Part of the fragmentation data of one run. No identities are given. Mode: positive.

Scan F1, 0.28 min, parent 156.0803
msms = [(68.0549,4),(81.0501,11),(82.0578,28),(83.0660,36),(84.0693,4),(86.9970,12),(88.9960,5),(93.0491,26),(95.0659,17),(96.0681,4),(105.0070,14),(110.0758,100),(111.0597,7),(111.0791,5),(113.0113,6),(123.0193,4)]

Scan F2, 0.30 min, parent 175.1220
msms = [(70.0710,100),(84.0854,7),(84.9645,22),(98.0649,14),(98.9822,8),(105.0091,8),(113.0747,12),(116.0757,15),(119.0230,6),(128.9908,6),(130.0993,9),(131.0073,10),(132.0217,7),(133.0404,6),(149.0338,7),(159.0814,6),(162.9985,9),(164.9958,10)]

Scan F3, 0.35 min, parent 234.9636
msms = [(84.9648,49),(98.9799,71),(110.9789,23),(116.9915,22),(126.9758,25),(135.0020,28),(144.9867,24),(154.9715,24),(158.9319,34),(161.0318,21),(162.9979,100),(163.9985,21),(164.9964,21),(184.0171,26),(190.9928,64),(200.9751,24),(218.9850,58),(219.9873,19)]

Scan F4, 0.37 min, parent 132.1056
msms = [(69.0763,10),(84.0490,5),(84.0850,12),(86.1016,100),(87.1039,7),(88.9584,4),(107.0070,5)]

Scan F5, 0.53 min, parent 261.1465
msms = [(84.0500,13),(84.0853,51),(86.1009,100),(130.0527,16),(130.0906,13),(132.1053,71),(148.0642,9),(190.9904,7),(195.1153,21),(213.1248,14),(215.1427,10),(218.9865,9),(236.0462,8),(246.0881,8),(254.0563,27),(255.0579,9),(256.0556,8),(261.1456,8)]

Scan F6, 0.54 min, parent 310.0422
msms = [(84.0866,14),(86.1022,11),(110.0737,8),(132.1055,9),(136.0796,31),(162.0225,10),(190.9901,7),(201.9832,18),(204.0189,8),(219.9956,76),(220.9957,7),(238.0051,100),(239.0073,10),(250.0209,10),(254.0548,10),(256.0155,49),(257.0135,9),(264.0385,15)]

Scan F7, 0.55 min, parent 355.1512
msms = [(70.0690,4),(84.0866,4),(86.1012,79),(98.9817,5),(110.0745,10),(132.1055,100),(133.1069,6),(138.0591,5),(162.0590,63),(163.0609,6),(191.0226,4),(206.0497,5),(208.0492,4),(219.9950,5),(238.0056,10),(239.0135,4),(240.0398,6),(256.0119,5)]

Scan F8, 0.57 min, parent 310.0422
msms = [(84.0850,15),(86.1039,8),(91.0589,8),(119.0514,12),(136.0794,36),(162.0578,14),(196.0459,8),(201.9839,14),(219.9954,72),(220.9992,10),(222.0273,9),(236.0455,13),(238.0034,100),(239.0062,10),(250.0226,8),(254.0541,12),(256.0158,42),(264.0439,8)]

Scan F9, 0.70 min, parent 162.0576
msms = [(77.0447,15),(79.0601,17),(89.0434,55),(91.0594,24),(95.0534,16),(103.0579,76),(104.0543,28),(105.0490,58),(106.0694,24),(107.0528,27),(116.0541,89),(117.0611,18),(120.0847,100),(133.0554,36),(134.0634,46),(144.0506,36),(159.0369,18),(162.0581,45)]

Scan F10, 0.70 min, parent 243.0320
msms = [(84.0498,7),(84.0858,7),(116.0539,9),(120.0846,9),(134.0638,21),(144.0488,13),(162.0581,100),(163.0611,10),(172.0100,11),(175.1228,6),(190.0208,24),(199.0433,7),(208.0338,23),(218.0168,10),(219.9951,11),(226.0426,16),(236.0265,16),(238.0040,10)]

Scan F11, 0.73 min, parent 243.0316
msms = [(84.0864,6),(116.0527,11),(120.0846,5),(134.0639,24),(144.0477,11),(150.0573,6),(162.0588,100),(163.0616,8),(172.0103,11),(185.0446,7),(188.0376,7),(190.0213,16),(199.0383,7),(208.0318,25),(218.0152,10),(219.9942,7),(226.0406,17),(236.0271,7)]

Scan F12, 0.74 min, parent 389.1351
msms = [(103.0585,3),(120.0844,100),(121.0880,11),(131.0533,4),(149.0629,5),(162.0581,11),(166.0894,62),(167.0925,8),(175.1221,2)]

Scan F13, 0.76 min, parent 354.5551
msms = [(86.1010,11),(110.0749,10),(120.0838,9),(132.1063,11),(134.0645,8),(162.0580,100),(163.0590,6),(185.0442,10),(190.0235,8),(199.0426,29),(208.0474,53),(218.0143,7),(219.9943,18),(226.0432,6),(230.0452,7),(238.0056,29),(254.0355,10),(256.0153,18)]

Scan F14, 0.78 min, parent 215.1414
msms = [(70.0707,27),(72.0856,37),(84.0850,16),(84.9636,23),(86.1018,9),(94.0711,5),(98.9796,7),(116.0742,100),(121.0865,5),(125.0706,8),(130.0901,14),(143.0757,5),(147.1166,7),(162.0594,14),(202.0365,5)]

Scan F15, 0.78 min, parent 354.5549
msms = [(86.1013,7),(110.0748,11),(132.1058,12),(134.0641,7),(150.0574,6),(162.0577,100),(163.0627,9),(166.0904,6),(185.0448,6),(190.0324,6),(199.0419,30),(208.0467,42),(219.9953,18),(236.0262,7),(238.0048,33),(254.0344,10),(256.0157,11),(280.0122,7)]

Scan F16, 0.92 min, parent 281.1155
msms = [(70.0710,13),(84.0875,9),(103.0590,14),(120.0847,100),(121.0886,12),(130.0690,8),(130.0894,6),(134.0620,8),(136.0791,13),(144.0844,9),(146.0623,12),(147.1158,6),(151.1254,11),(158.0617,7),(188.0750,7),(235.1482,14),(235.1819,19),(236.1863,7)]

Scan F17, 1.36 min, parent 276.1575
msms = [(70.0717,5),(84.0844,6),(86.1021,17),(91.0583,5),(110.0752,10),(116.0736,10),(119.0540,16),(132.1046,12),(136.0795,33),(143.1217,12),(158.0943,5),(198.9327,9),(216.9441,29),(234.9534,100),(235.9553,11),(236.0173,7),(236.9541,10),(252.9650,24)]

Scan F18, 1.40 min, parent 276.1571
msms = [(84.0511,6),(84.0858,7),(86.1024,22),(91.0585,8),(107.0527,7),(110.0782,6),(116.0745,18),(119.0552,9),(132.1058,14),(136.0790,56),(143.1214,12),(156.0820,9),(169.9385,8),(198.9364,17),(216.9441,23),(234.9540,100),(236.0176,7),(252.9632,30)]

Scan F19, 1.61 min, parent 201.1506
msms = [(86.1016,13),(91.0600,13),(115.0591,21),(117.0621,23),(118.0690,100),(132.0839,28),(140.9636,16),(142.0686,29),(143.0762,63),(144.0848,41),(146.0631,69),(156.9784,15),(158.9735,33),(159.0975,17),(174.9870,23),(176.9836,55),(184.9712,13),(194.9944,21)]

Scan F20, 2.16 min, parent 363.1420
msms = [(86.0397,19),(110.0751,6),(113.0755,11),(130.0930,7),(150.0596,9),(167.1094,11),(176.0727,9),(231.0812,6),(232.1131,12),(239.0245,6),(257.0364,6),(260.1053,38),(261.1116,9),(276.0992,7),(278.1166,39),(279.1192,8),(304.0948,100),(305.0961,24)]

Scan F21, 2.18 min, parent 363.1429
msms = [(86.0390,6),(110.0744,8),(113.0710,4),(120.0846,4),(136.0792,4),(140.0723,4),(150.0593,6),(176.0706,5),(232.1111,5),(233.0926,5),(239.0244,5),(260.1052,31),(261.1080,9),(276.1011,6),(278.1149,41),(279.1244,5),(304.0949,100),(305.0983,14)]

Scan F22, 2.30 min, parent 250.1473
msms = [(84.0876,5),(86.1018,9),(110.0740,19),(120.0856,11),(123.0476,8),(129.1082,4),(130.0925,5),(132.0828,4),(137.0638,100),(138.0620,6),(144.0846,8),(165.0589,7),(175.1241,16),(204.9486,5),(216.9430,8),(234.9523,36),(235.9499,5),(239.0259,5)]

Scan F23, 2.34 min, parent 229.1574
msms = [(69.0753,4),(70.0711,31),(72.0865,11),(84.0866,3),(86.1012,59),(87.1035,3),(110.0770,2),(116.0747,100),(117.0774,6)]

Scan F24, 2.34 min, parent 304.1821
msms = [(74.0661,21),(84.0861,23),(85.0333,57),(86.1014,36),(100.0806,100),(115.0796,27),(125.0644,86),(129.1073,20),(132.1054,26),(136.0803,19),(137.1109,18),(143.0737,30),(145.1009,43),(146.0832,24),(239.0249,36),(257.0340,31),(263.9084,26),(304.1792,39)]

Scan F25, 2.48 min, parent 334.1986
msms = [(74.0657,17),(84.0483,12),(86.1009,35),(102.0595,25),(107.0545,12),(110.0741,14),(112.0797,20),(129.1061,13),(130.0900,100),(132.1059,29),(136.0796,28),(157.1003,13),(173.0953,29),(175.1109,35),(197.1313,12),(215.1413,12),(233.1511,18),(243.1364,12)]

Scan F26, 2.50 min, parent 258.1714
msms = [(70.0708,26),(72.0851,20),(84.0495,50),(84.0855,13),(86.1013,73),(107.0548,19),(110.0756,25),(116.0748,31),(130.0990,20),(138.0948,56),(155.1208,17),(158.0953,41),(170.0649,17),(175.1229,65),(182.1334,31),(183.1156,100),(200.1412,21),(234.9535,32)]

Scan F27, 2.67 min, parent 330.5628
msms = [(144.0480,5),(162.0582,100),(163.0615,10),(190.0529,4),(192.0357,5),(202.0202,9),(208.0632,4),(210.0465,8),(220.0308,10),(228.0566,6),(236.0273,4),(238.0413,12),(246.0093,9),(254.0359,6),(256.0515,11),(264.0199,18),(282.0307,34),(300.0414,5)]

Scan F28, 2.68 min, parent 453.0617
msms = [(110.0747,5),(162.0583,26),(190.0518,5),(192.0382,5),(202.0197,11),(208.0629,8),(220.0308,8),(230.0472,4),(238.0402,17),(246.0114,27),(254.0376,5),(256.0508,17),(264.0200,50),(265.0261,9),(282.0305,100),(283.0353,13),(300.0400,14),(453.0620,14)]

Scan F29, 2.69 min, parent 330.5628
msms = [(134.0633,4),(144.0484,5),(162.0583,100),(163.0612,9),(190.0534,5),(192.0362,5),(202.0208,9),(208.0634,4),(210.0470,8),(220.0311,10),(228.0564,4),(238.0411,13),(246.0099,8),(254.0361,6),(256.0516,12),(264.0203,18),(282.0308,34),(300.0410,5)]

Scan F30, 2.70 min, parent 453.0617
msms = [(130.0896,4),(162.0581,27),(190.0524,5),(202.0202,7),(208.0625,8),(210.0462,5),(220.0321,8),(238.0394,8),(246.0114,25),(254.0376,5),(256.0524,12),(264.0204,50),(265.0219,6),(273.0255,4),(282.0304,100),(283.0342,13),(300.0408,12),(453.0608,14)]

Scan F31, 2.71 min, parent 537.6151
msms = [(162.0586,100),(163.0618,10),(190.0526,30),(191.0571,4),(208.0632,49),(209.0666,5),(236.0411,5),(246.0095,9),(264.0201,23),(265.0240,2),(282.0307,44),(283.0343,5),(300.0418,7),(453.0617,68),(454.0656,18),(455.0667,3),(471.0717,23),(472.0753,6)]

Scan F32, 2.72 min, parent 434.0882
msms = [(162.0583,62),(163.0618,6),(190.0525,10),(208.0634,11),(230.0449,100),(231.0482,6),(238.0401,3),(246.0099,6),(256.0521,4),(264.0205,16),(282.0302,30),(283.0338,4),(300.0406,5)]

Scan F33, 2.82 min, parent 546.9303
msms = [(86.1014,31),(110.0733,22),(157.0649,25),(162.0584,25),(175.0751,25),(177.1048,32),(180.0695,22),(195.0802,40),(203.0677,21),(221.0934,51),(257.1165,31),(267.1005,29),(272.0895,25),(289.1413,100),(317.1361,35),(342.1671,63),(374.1930,52),(392.2034,32)]

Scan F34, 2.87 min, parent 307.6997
msms = [(84.0862,27),(86.1011,71),(110.0756,54),(120.0850,25),(129.1068,30),(137.1097,45),(147.1170,24),(158.0961,25),(170.1003,43),(175.1228,54),(205.1727,32),(220.1837,42),(221.1668,66),(244.1694,30),(264.2091,100),(266.1888,39),(272.1725,22),(305.1583,28)]

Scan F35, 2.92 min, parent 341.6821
msms = [(70.0705,19),(84.0852,18),(86.1007,36),(102.0591,10),(108.0486,13),(110.0754,100),(116.0755,14),(130.0892,13),(136.0805,16),(141.1052,11),(147.1156,13),(156.0798,23),(162.0560,17),(166.0533,15),(175.1238,14),(186.1257,11),(201.1265,13),(252.1117,11)]

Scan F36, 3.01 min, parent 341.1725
msms = [(84.0853,14),(86.1017,33),(108.0487,22),(110.0747,34),(120.0856,24),(126.0564,19),(129.1062,16),(136.0796,18),(137.0614,15),(147.1164,18),(162.0591,100),(162.1062,19),(163.0638,17),(166.0536,30),(188.0844,21),(297.1522,19),(322.1447,41),(341.1737,19)]

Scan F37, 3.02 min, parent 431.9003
msms = [(86.1012,82),(110.0734,24),(131.0852,24),(134.0633,32),(136.0792,36),(177.1056,45),(180.0706,25),(187.1118,24),(195.0798,47),(201.1254,37),(221.0945,81),(229.1221,38),(244.0605,33),(257.1150,47),(267.0981,28),(289.1422,100),(342.1672,47),(374.1961,50)]

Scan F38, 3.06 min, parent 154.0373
msms = [(91.0587,5),(102.0513,9),(104.0513,8),(117.0615,9),(128.0543,62),(129.0607,100),(130.0695,22),(132.0470,29),(133.0539,9),(144.0484,10),(145.0568,7),(146.0626,23),(147.0647,4)]

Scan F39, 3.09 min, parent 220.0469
msms = [(84.0856,6),(107.0532,22),(118.0701,9),(128.0530,47),(129.0580,7),(130.0681,10),(146.0637,100),(147.0651,8),(156.0595,5),(160.0284,4),(162.0220,5),(162.0590,8),(174.0260,7),(184.0086,15),(186.0254,7),(192.0378,9),(202.0196,38),(204.0381,12)]

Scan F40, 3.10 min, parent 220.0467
msms = [(91.0591,7),(107.0530,28),(110.0733,9),(118.0705,9),(120.0849,8),(121.0686,7),(128.0534,24),(130.0680,7),(132.0473,12),(146.0639,100),(147.0676,7),(156.0589,11),(162.0600,8),(174.0261,10),(184.0100,21),(186.0252,15),(192.0352,10),(202.0207,42)]

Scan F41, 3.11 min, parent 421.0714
msms = [(70.0713,16),(84.0850,19),(86.1018,27),(110.0754,27),(136.0790,30),(146.0624,27),(222.0455,18),(230.0163,36),(240.0576,19),(248.0233,49),(263.1410,26),(266.0359,100),(267.0391,19),(275.2106,26),(276.1975,53),(284.0462,19),(321.2187,34),(339.2274,61)]

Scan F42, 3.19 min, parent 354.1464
msms = [(86.1009,18),(120.0855,28),(130.0691,68),(134.0623,21),(136.0786,48),(150.0579,100),(152.0739,86),(159.0950,20),(163.0902,37),(207.0791,18),(225.0892,31),(249.1028,21),(267.1123,17),(275.1203,30),(279.1131,23),(281.1301,40),(292.1464,17),(293.1296,24)]

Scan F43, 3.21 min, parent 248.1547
msms = [(84.0859,13),(91.0590,9),(103.0585,6),(107.0536,14),(112.1162,23),(113.0751,12),(119.0529,7),(120.0608,10),(129.1424,5),(131.0529,10),(155.1216,55),(179.0886,6),(182.0754,7),(197.0990,5),(207.0842,6),(210.0703,14),(225.0935,100),(226.0966,14)]

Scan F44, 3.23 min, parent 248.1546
msms = [(84.0856,16),(91.0589,11),(103.0585,8),(104.0654,6),(107.0533,14),(112.1161,24),(113.0752,13),(119.0533,8),(120.0606,11),(131.0532,11),(155.1214,63),(179.0881,7),(182.0759,8),(197.0983,5),(207.0841,7),(210.0699,17),(225.0935,100),(226.0966,14)]

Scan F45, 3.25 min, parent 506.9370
msms = [(86.1014,19),(134.0642,26),(136.0793,23),(151.0895,24),(167.0844,19),(177.1062,39),(180.0685,28),(195.0791,49),(221.0955,57),(238.1214,19),(245.1527,22),(257.1154,33),(267.0997,28),(289.1415,100),(317.1366,27),(342.1680,50),(374.1930,46),(392.2021,24)]

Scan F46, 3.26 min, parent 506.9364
msms = [(86.1011,23),(134.0635,24),(136.0791,35),(151.0899,27),(177.1046,42),(180.0686,27),(195.0795,56),(221.0954,69),(224.1051,22),(239.1061,23),(245.1518,29),(257.1151,44),(267.0993,30),(289.1404,100),(317.1379,23),(342.1674,59),(374.1929,49),(392.2031,21)]

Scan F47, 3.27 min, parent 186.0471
msms = [(77.0436,12),(79.0591,7),(91.0581,9),(93.0743,8),(95.0529,10),(103.0585,39),(104.0625,5),(105.0488,28),(107.0535,73),(108.0569,6),(121.0678,100),(122.0725,7),(133.0000,16),(149.0655,6),(151.0094,19),(159.0151,6),(169.0210,19),(177.0237,16)]

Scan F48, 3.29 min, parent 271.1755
msms = [(84.0862,18),(107.0534,100),(108.0572,8),(112.1162,40),(113.0749,10),(121.0685,17),(129.1424,6),(135.0475,17),(148.0553,7),(150.0707,53),(151.0770,10),(155.1214,49),(163.0791,20),(165.0941,20),(191.0732,39),(206.1194,10),(223.0298,9),(241.0404,8)]

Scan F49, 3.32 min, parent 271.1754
msms = [(84.0856,18),(107.0534,100),(108.0573,6),(112.1162,30),(113.0748,10),(121.0685,6),(129.1421,7),(134.0767,5),(135.0479,17),(148.0554,7),(150.0712,43),(151.0769,8),(155.1211,43),(156.1244,5),(163.0787,20),(165.0945,19),(191.0732,33),(206.1201,11)]

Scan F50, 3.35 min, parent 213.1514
msms = [(79.0595,18),(81.0736,3),(83.0543,5),(84.9656,5),(91.0593,8),(93.0751,28),(97.0676,6),(105.0501,5),(105.0741,5),(107.0905,13),(108.0945,3),(131.0893,5),(133.1050,13),(135.1208,100),(136.1228,8),(149.1369,7),(177.1303,3),(195.0947,3)]

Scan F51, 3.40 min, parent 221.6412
msms = [(72.0861,3),(100.0803,3),(105.0489,3),(107.0533,100),(108.0563,7),(116.0533,4),(121.0686,4),(134.0628,5),(144.0480,8),(148.0425,3),(149.0631,3),(162.0582,36),(163.0607,4),(206.1203,19)]

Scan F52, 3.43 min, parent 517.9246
msms = [(86.1012,22),(130.0694,34),(132.1053,17),(136.0793,22),(159.0954,100),(160.0986,18),(177.1054,25),(180.0679,16),(195.0795,33),(204.1049,22),(221.0946,49),(257.1159,28),(267.1003,24),(289.1409,85),(317.1360,27),(342.1676,42),(374.1936,50),(392.2043,30)]

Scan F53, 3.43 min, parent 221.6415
msms = [(72.0857,3),(84.0859,3),(100.0801,2),(105.0484,4),(107.0536,100),(108.0568,7),(116.0540,2),(121.0693,4),(134.0636,3),(144.0473,7),(149.0623,4),(162.0585,32),(165.0273,4),(185.9766,2),(206.1203,21),(207.1223,2)]

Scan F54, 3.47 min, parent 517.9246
msms = [(86.1022,39),(120.0843,30),(130.0693,51),(134.0648,18),(136.0793,34),(159.0953,100),(177.1062,17),(195.0804,30),(201.1241,28),(206.1199,21),(221.0944,33),(257.1169,40),(267.0994,19),(289.1411,60),(317.1386,20),(342.1689,38),(374.1946,34),(392.2047,32)]

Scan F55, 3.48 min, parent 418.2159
msms = [(86.1017,12),(124.0436,8),(130.0690,31),(132.0846,44),(132.1057,12),(136.0799,7),(142.0689,9),(143.1219,7),(159.0955,100),(160.0976,14),(170.0633,48),(177.1054,15),(180.0694,8),(195.0793,15),(221.0959,17),(257.1147,9),(289.1416,20),(342.1695,7)]

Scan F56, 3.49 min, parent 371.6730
msms = [(70.0715,25),(84.0488,18),(86.1017,58),(110.0756,100),(120.0852,57),(121.0470,14),(139.0543,13),(142.0366,16),(153.0691,49),(170.0965,15),(171.0266,19),(175.1237,13),(181.0645,14),(197.1321,13),(217.1363,70),(218.1390,14),(233.1675,12),(245.1314,37)]

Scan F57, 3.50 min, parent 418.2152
msms = [(86.1015,25),(110.0741,13),(120.0859,11),(124.0442,11),(130.0694,42),(132.0844,47),(132.1063,13),(134.0634,11),(136.0793,11),(159.0952,100),(160.0981,18),(170.0634,59),(177.1077,14),(187.1468,11),(195.0802,11),(221.0927,15),(257.1149,13),(289.1396,15)]

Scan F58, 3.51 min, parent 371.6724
msms = [(70.0705,27),(84.0498,17),(86.1012,74),(110.0757,89),(116.0740,32),(120.0851,100),(130.0909,14),(142.0360,23),(153.0688,39),(175.1222,31),(181.0647,19),(197.1307,17),(200.1417,25),(201.1273,23),(217.1367,72),(218.1412,18),(245.1301,27),(288.2058,24)]

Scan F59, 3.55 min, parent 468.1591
msms = [(86.1008,6),(107.0539,7),(120.0843,8),(137.0637,13),(147.0478,8),(149.0639,5),(177.0567,8),(206.1205,100),(207.1236,5),(236.1312,38),(250.1459,17),(277.1927,9),(279.1732,6),(294.2208,6),(307.2040,9),(324.2311,11),(455.2552,47),(468.1580,80)]

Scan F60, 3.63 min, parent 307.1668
msms = [(86.1023,4),(105.0740,3),(107.0537,4),(110.0775,6),(120.0843,6),(124.0796,9),(126.0963,3),(130.0700,3),(136.0791,61),(137.0821,8),(138.0946,48),(139.0954,3),(152.0745,8),(164.0403,3),(164.0743,100),(165.0762,8),(180.1042,7),(182.0871,4)]

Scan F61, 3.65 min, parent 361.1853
msms = [(70.0719,3),(84.0860,5),(86.1013,15),(87.1038,3),(110.0770,11),(116.0736,5),(120.0828,8),(130.0711,4),(136.0800,4),(137.0642,4),(147.1165,4),(159.1192,2),(175.1216,3),(199.1856,4),(231.1222,3),(289.1642,100),(290.1667,10),(361.1856,74)]

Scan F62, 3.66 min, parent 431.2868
msms = [(72.0857,11),(86.1020,64),(110.0751,23),(116.0745,9),(120.0843,22),(136.0798,13),(159.0968,36),(159.1162,100),(160.1177,9),(173.1304,24),(187.1098,29),(201.1272,10),(216.1273,16),(245.1885,21),(255.1142,14),(273.1256,57),(274.1286,20),(429.2505,24)]

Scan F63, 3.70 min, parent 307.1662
msms = [(110.0751,10),(120.0838,6),(124.0792,7),(126.0946,6),(136.0796,61),(137.0821,6),(138.0951,49),(152.0746,6),(162.0573,3),(164.0735,100),(165.0772,10),(166.0688,4),(166.0892,4),(176.0837,5),(182.0836,6),(223.1570,5),(228.0525,8),(229.0597,5)]

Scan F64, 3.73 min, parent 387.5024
msms = [(70.0700,8),(84.0495,6),(86.1018,11),(110.0747,40),(120.0847,32),(124.0797,16),(136.0805,6),(159.0962,6),(171.0246,6),(180.1048,100),(181.1066,10),(217.1365,13),(243.0455,5),(245.1296,6),(260.0701,7),(288.0673,9),(303.1720,7),(385.2193,19)]

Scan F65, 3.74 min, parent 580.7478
msms = [(86.1016,21),(110.0758,100),(116.0748,22),(120.0850,35),(136.0791,17),(154.0648,20),(159.0809,9),(176.0943,87),(177.0992,10),(217.1365,17),(245.1319,23),(263.1405,42),(288.0656,10),(289.1781,44),(317.1740,25),(373.1547,14),(401.1505,15),(504.1574,15)]

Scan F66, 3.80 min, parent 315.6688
msms = [(70.0714,25),(114.0691,19),(116.0752,100),(120.0854,94),(155.0908,18),(164.0840,19),(166.1011,33),(171.1200,15),(210.0879,20),(211.1523,20),(227.0601,36),(227.1174,35),(229.1316,18),(241.2006,19),(245.0721,59),(251.1827,25),(263.0813,41),(269.1944,37)]

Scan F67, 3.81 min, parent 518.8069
msms = [(86.1020,53),(110.0743,23),(116.0738,44),(118.0902,27),(120.0845,100),(136.0793,22),(140.0731,26),(147.1169,22),(156.0801,23),(183.1525,33),(211.1476,75),(229.1599,35),(231.1744,42),(233.1656,23),(239.1392,49),(260.2010,25),(263.1424,55),(329.1311,25)]

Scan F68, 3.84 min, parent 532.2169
msms = [(86.1010,5),(110.0753,5),(116.0746,8),(120.0852,10),(130.0909,6),(132.0689,6),(136.0793,4),(159.0960,4),(173.1321,3),(225.1614,7),(243.1718,6),(245.1524,10),(253.1569,4),(257.1422,6),(263.1412,12),(273.1459,3),(530.1977,5),(532.2170,100)]

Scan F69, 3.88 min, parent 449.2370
msms = [(86.1018,15),(110.0752,7),(120.0848,11),(143.1209,8),(144.1035,6),(157.1374,6),(159.0946,20),(170.0658,5),(180.1026,7),(201.1237,6),(216.1051,8),(285.1869,8),(303.1750,5),(331.1917,7),(377.2163,100),(378.2178,18),(446.1942,5),(449.2368,89)]

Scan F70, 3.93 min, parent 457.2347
msms = [(70.0700,9),(86.1014,29),(107.0539,20),(110.0771,10),(120.0847,11),(126.0949,37),(143.1220,13),(144.1066,35),(183.1538,14),(199.1846,19),(206.1204,100),(207.1233,22),(229.1581,55),(251.1426,23),(291.1730,22),(292.1586,26),(309.1830,58),(310.1871,10)]

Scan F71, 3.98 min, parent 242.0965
msms = [(94.0456,9),(107.0543,6),(110.0754,5),(122.0396,20),(137.0634,100),(138.0668,10),(150.0705,8),(160.9946,23),(179.0044,43),(180.0084,5),(187.0793,6),(192.0117,5),(197.0152,38),(198.0237,5),(211.0786,6),(215.0246,16),(229.0882,9),(238.0187,5)]

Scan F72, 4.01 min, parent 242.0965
msms = [(91.0584,8),(94.0467,11),(107.0517,6),(122.0407,16),(137.0633,100),(138.0690,8),(150.0718,8),(159.1198,6),(160.9939,20),(179.0044,36),(181.0905,9),(192.0136,6),(197.0138,35),(215.0261,22),(216.0821,7),(228.0339,7),(229.0896,18),(242.0945,10)]

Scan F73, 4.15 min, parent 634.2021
msms = [(166.0894,2),(301.1572,2),(319.1671,2),(518.2260,2),(522.2476,2),(534.2213,12),(535.2242,4),(536.2361,100),(537.2389,34),(538.2363,9),(552.2299,2),(554.2467,8),(555.2493,3)]

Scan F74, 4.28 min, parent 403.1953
msms = [(107.0907,2),(120.0873,2),(213.1243,2),(273.1324,4),(273.1692,10),(331.1300,3),(331.1745,100),(332.1775,21),(339.1512,2),(345.1920,8),(401.2879,3),(403.1961,89)]

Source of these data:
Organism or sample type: Mus musculus
Instrument: impact
Preparation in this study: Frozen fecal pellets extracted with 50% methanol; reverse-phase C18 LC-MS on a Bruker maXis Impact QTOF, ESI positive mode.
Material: feces
Latitude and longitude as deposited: 32.84 N, 117.26 W
Time: day 10 post-infection
Method: LC-MS C18 positive ESI, maXis Impact
Treatment: uninfected control
Extract: 50% methanol
Infection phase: post
Health: healthy
Keywords: Chagas, fecal, Trypanosoma cruzi
